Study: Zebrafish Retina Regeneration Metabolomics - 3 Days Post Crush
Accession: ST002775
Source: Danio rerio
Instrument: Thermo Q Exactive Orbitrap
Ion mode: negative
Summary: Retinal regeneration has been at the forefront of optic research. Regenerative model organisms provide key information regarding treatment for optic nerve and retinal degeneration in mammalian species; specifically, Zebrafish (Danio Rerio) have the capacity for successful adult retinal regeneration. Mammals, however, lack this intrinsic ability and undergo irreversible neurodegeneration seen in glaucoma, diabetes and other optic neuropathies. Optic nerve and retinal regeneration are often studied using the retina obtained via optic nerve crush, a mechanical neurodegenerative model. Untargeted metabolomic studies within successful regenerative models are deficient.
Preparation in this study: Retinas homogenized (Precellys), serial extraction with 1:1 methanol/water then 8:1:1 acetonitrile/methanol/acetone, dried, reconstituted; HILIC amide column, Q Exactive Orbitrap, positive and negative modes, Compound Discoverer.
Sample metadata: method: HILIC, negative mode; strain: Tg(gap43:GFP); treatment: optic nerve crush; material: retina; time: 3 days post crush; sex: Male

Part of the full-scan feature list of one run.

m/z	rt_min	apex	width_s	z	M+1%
870.252	4.76	1.0e5	4	-	-
235.974	4.77	2.1e6	19	1	7
160.937	4.77	3.3e5	13	-	-
269.055	4.77	3.1e5	6	-	-
114.948	4.77	2.5e5	12	-	-
233.078	4.77	1.6e5	7	-	-
160.943	4.77	1.4e5	13	-	-
238.969	4.77	1.3e5	18	-	-
399.024	4.77	1.2e5	6	-	-
296.074	4.77	1.1e5	5	-	-
271.052	4.77	1.0e5	6	-	-
152.038	4.79	1.4e5	4	-	-
440.074	4.79	1.4e5	8	-	-
351.014	4.79	1.3e5	5	-	-
290.894	4.79	1.3e5	18	-	-
273.884	4.79	1.1e5	7	-	-
215.140	4.81	1.4e5	6	-	-
218.981	4.81	1.2e5	13	-	-
201.113	4.81	1.1e5	8	-	-
132.867	4.83	8.4e5	5	-	-
127.896	4.83	2.7e5	22	-	-
121.040	4.83	1.5e5	18	-	-
155.009	4.84	9.7e5	5	-	-
111.019	4.84	7.3e5	7	-	-
203.020	4.84	4.0e5	19	-	-
445.206	4.84	3.5e5	5	-	-
421.162	4.84	1.2e5	5	-	-
295.068	4.86	8.3e5	6	1	10
223.039	4.86	6.6e5	4	-	-
277.057	4.86	3.0e5	5	-	-
147.066	4.86	2.9e5	22	-	-
235.109	4.86	2.3e5	4	-	-
333.213	4.86	2.0e5	6	-	-
294.084	4.86	1.4e5	5	-	-
266.161	4.86	1.3e5	4	-	-
127.039	4.86	1.1e5	31	-	-
277.006	4.88	8.6e5	8	1	4
129.055	4.88	6.3e5	14	-	-
293.209	4.88	5.2e5	6	1	14
151.060	4.88	5.2e5	5	-	-
226.075	4.88	4.2e5	8	-	-
304.053	4.88	4.1e5	7	-	-
306.050	4.88	2.2e5	8	-	-
198.090	4.88	2.0e5	13	-	-
255.109	4.88	1.5e5	4	-	-
187.038	4.88	1.4e5	6	-	-
91.029	4.88	1.3e5	5	-	-
269.164	4.88	1.0e5	6	-	-
174.954	4.90	2.1e5	13	-	-
288.077	4.90	2.1e5	8	-	-
185.043	4.90	2.0e5	8	-	-
307.048	4.90	1.7e5	8	-	-
196.994	4.90	1.2e5	10	-	-
103.041	4.90	1.2e5	12	-	-
217.003	4.91	2.2e6	21	1	6
156.990	4.91	7.6e5	9	1	5
132.867	4.91	6.5e5	4	-	-
125.898	4.91	6.4e5	21	-	-
212.090	4.91	5.9e5	7	1	11
232.979	4.91	4.9e5	10	-	-
208.986	4.91	3.0e5	10	-	-
173.957	4.91	2.7e5	10	-	-
103.956	4.91	2.4e5	13	-	-
175.024	4.91	1.7e5	29	-	-
228.064	4.91	1.5e5	7	-	-
236.953	4.91	1.3e5	8	-	-
288.899	4.91	1.0e5	9	-	-
121.029	4.93	2.1e6	69	-	-
123.901	4.93	1.9e6	21	-	-
256.060	4.93	1.6e6	5	1	8
254.016	4.93	1.2e6	5	1	6
125.899	4.93	8.5e5	21	-	-
147.946	4.93	8.2e5	13	-	-
165.019	4.93	7.0e5	6	1	10
232.925	4.93	6.9e5	7	-	-
290.946	4.93	5.4e5	7	-	-
149.944	4.93	3.8e5	13	-	-
235.954	4.93	3.2e5	5	-	-
257.975	4.93	3.2e5	9	-	-
251.104	4.93	2.6e5	5	-	-
286.913	4.93	2.5e5	4	-	-
154.947	4.93	2.3e5	12	-	-
236.005	4.93	2.3e5	8	-	-
105.018	4.93	2.1e5	25	-	-
210.063	4.93	1.7e5	5	-	-
338.019	4.93	1.6e5	4	-	-
310.903	4.93	1.4e5	6	-	-
105.954	4.93	1.3e5	10	-	-
240.871	4.93	1.2e5	17	-	-
233.924	4.93	1.1e5	8	-	-
201.025	4.93	1.1e5	12	-	-
116.971	4.93	1.0e5	9	-	-
191.019	4.95	1.6e6	8	-	-
283.079	4.95	1.0e6	5	-	-
258.026	4.95	2.5e5	17	-	-
212.835	4.95	1.1e5	9	-	-
214.833	4.95	1.1e5	5	-	-
210.983	4.95	1.0e5	9	-	-
129.018	4.97	1.5e6	10	-	-
305.100	4.97	5.2e5	6	1	14
